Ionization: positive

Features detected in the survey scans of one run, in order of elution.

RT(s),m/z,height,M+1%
917,608.265,3.5e1,-
917,640.266,2.8e1,-
917,634.422,2.7e1,-
918,828.527,3.5e1,-
918,660.422,3.5e1,-
918,605.112,3.2e1,-
918,777.444,3.1e1,-
918,404.223,2.5e1,-
918,609.268,4.2e1,-
918,624.254,3.6e1,-
918,170.096,2.8e1,-
918,716.210,2.3e1,-
918,597.283,2.3e1,-
919,245.881,4.5e1,-
919,633.408,3.0e1,-
919,666.408,2.6e1,-
919,705.414,6.3e1,48
919,494.319,3.1e1,-
919,642.270,2.8e1,-
919,609.409,2.3e1,-
919,675.280,2.3e1,-
920,177.051,5.5e1,-
920,721.402,2.7e1,-
920,733.557,2.7e1,-
920,655.267,2.6e1,-
920,133.976,2.4e1,-
920,489.332,2.3e1,-
920,611.284,3.8e1,-
920,610.268,3.0e1,-
920,186.980,2.3e1,-
921,716.516,3.3e1,-
921,111.519,3.7e1,-
921,188.959,3.2e1,-
921,190.958,3.0e1,-
922,775.515,5.1e1,-
922,571.480,4.2e1,-
922,801.468,3.7e1,-
922,742.524,3.2e1,-
922,572.469,2.9e1,-
922,242.955,2.2e1,-
922,432.256,4.8e1,-
922,778.521,4.7e1,-
922,600.421,2.3e1,-
923,245.878,3.5e1,-
923,583.434,7.7e1,-
923,262.250,6.1e1,-
923,815.490,3.9e1,59
923,182.186,2.4e1,-
924,170.097,2.5e1,-
924,716.209,2.3e1,-
924,694.427,2.5e1,-
924,800.530,2.4e1,-
925,785.480,1.0e2,-
925,716.509,3.8e1,-
925,775.529,3.6e1,-
925,403.145,2.7e1,-
925,605.111,2.5e1,-
925,779.539,2.5e1,-
925,738.502,3.3e1,-
925,631.405,3.2e1,-
926,487.220,8.9e1,32
926,272.275,7.0e1,-
926,780.522,5.1e1,-
926,759.433,3.4e1,-
926,784.573,2.9e1,-
926,755.431,2.9e1,-
926,705.412,2.4e1,-
926,133.973,2.3e1,-
926,607.289,3.1e1,-
926,371.305,3.0e1,-
926,256.260,3.0e1,-
926,146.980,2.6e1,-
927,741.443,3.6e1,-
927,777.429,3.1e1,-
927,245.879,2.8e1,-
927,714.480,7.0e1,-
927,391.281,5.8e1,-
927,441.318,2.9e1,-
928,138.977,5.5e1,-
928,758.564,5.0e1,-
928,533.345,3.2e1,-
929,775.510,4.8e1,-
929,335.262,3.3e1,-
929,631.397,2.9e1,-
929,757.564,2.9e1,-
930,593.276,3.0e1,-
930,748.459,2.4e1,-
931,105.956,2.5e1,-
931,138.979,5.8e1,-
931,139.990,2.8e1,-
932,338.277,7.2e1,-
932,590.474,5.5e1,-
932,927.244,2.5e1,-
932,684.204,2.5e1,-
932,108.906,7.2e1,-
932,620.265,7.0e1,-
932,144.981,5.3e1,-
932,790.488,4.9e1,-
932,262.254,3.9e1,-
933,733.451,3.6e1,-
933,650.426,3.3e1,-
933,333.202,2.9e1,-
933,474.316,3.9e1,-
933,315.188,3.7e1,-
933,140.991,3.5e1,-
933,354.338,3.3e1,-
933,382.242,2.8e1,-
933,719.435,2.5e1,-
933,607.280,2.5e1,-
933,722.469,2.4e1,-
934,383.334,8.2e1,-
934,381.243,5.1e1,-
934,723.445,3.8e1,-
934,666.402,2.3e1,-
934,649.413,8.0e1,-
934,674.440,7.5e1,-
934,451.283,5.8e1,-
934,316.199,5.5e1,-
934,354.330,4.7e1,-
934,467.275,3.5e1,-
934,190.960,3.3e1,-
934,343.224,3.3e1,-
934,221.154,2.6e1,-
934,574.386,2.6e1,-
935,317.207,1.1e2,-
935,796.585,6.7e1,-
935,399.249,5.1e1,-
935,632.406,4.8e1,-
935,291.190,3.1e1,-
935,494.323,2.5e1,-
935,649.402,6.6e1,65
935,616.408,6.1e1,-
935,775.509,4.2e1,-
935,672.417,3.5e1,-
935,384.251,2.8e1,-
935,452.282,2.8e1,-
935,685.211,2.3e1,-
936,599.408,1.1e2,-
936,727.436,6.4e1,-
936,778.537,4.3e1,-
936,734.460,4.2e1,-
936,572.471,3.1e1,-
936,609.396,3.0e1,-
936,712.451,2.4e1,-
936,391.285,5.5e1,-
936,435.286,5.2e1,-
936,770.538,3.7e1,-
936,635.417,3.1e1,-
936,808.591,3.0e1,-
936,964.594,2.9e1,-
936,245.876,2.4e1,-
936,673.430,2.3e1,-
936,884.463,2.3e1,-
937,621.265,9.2e1,-
937,384.331,5.4e1,-
937,590.482,4.1e1,-
937,738.478,3.4e1,-
937,958.642,3.0e1,-
937,190.957,2.6e1,-
937,101.966,2.3e1,-
937,142.096,2.3e1,-
937,741.415,4.4e1,-
937,767.466,3.8e1,-
937,262.249,3.8e1,-
937,102.074,3.6e1,-
937,715.193,3.3e1,-
937,759.561,3.3e1,-
937,716.194,2.7e1,-
937,529.392,2.6e1,-
937,450.262,2.4e1,-
938,725.417,5.3e1,-
938,335.252,4.5e1,-
938,720.442,4.4e1,-
938,651.410,2.9e1,-
938,739.442,2.7e1,-
938,774.500,1.0e2,-
938,796.582,8.4e1,-
938,731.431,7.5e1,-
938,726.453,5.8e1,-
938,728.457,5.5e1,-
938,715.471,5.5e1,-
938,963.595,4.7e1,-
938,597.481,4.5e1,-
938,822.606,4.3e1,45
938,270.277,2.7e1,-
938,761.482,2.5e1,-
938,418.230,2.5e1,-
938,409.371,2.3e1,-
938,779.448,2.3e1,-
939,365.317,6.9e1,-
939,693.423,5.5e1,-
939,730.519,4.5e1,-
939,785.486,4.4e1,52
939,722.465,4.4e1,-
939,822.589,4.3e1,-
939,417.231,3.6e1,-
939,885.458,3.4e1,-
939,649.420,3.1e1,-
939,964.614,2.9e1,-
939,754.541,2.8e1,-
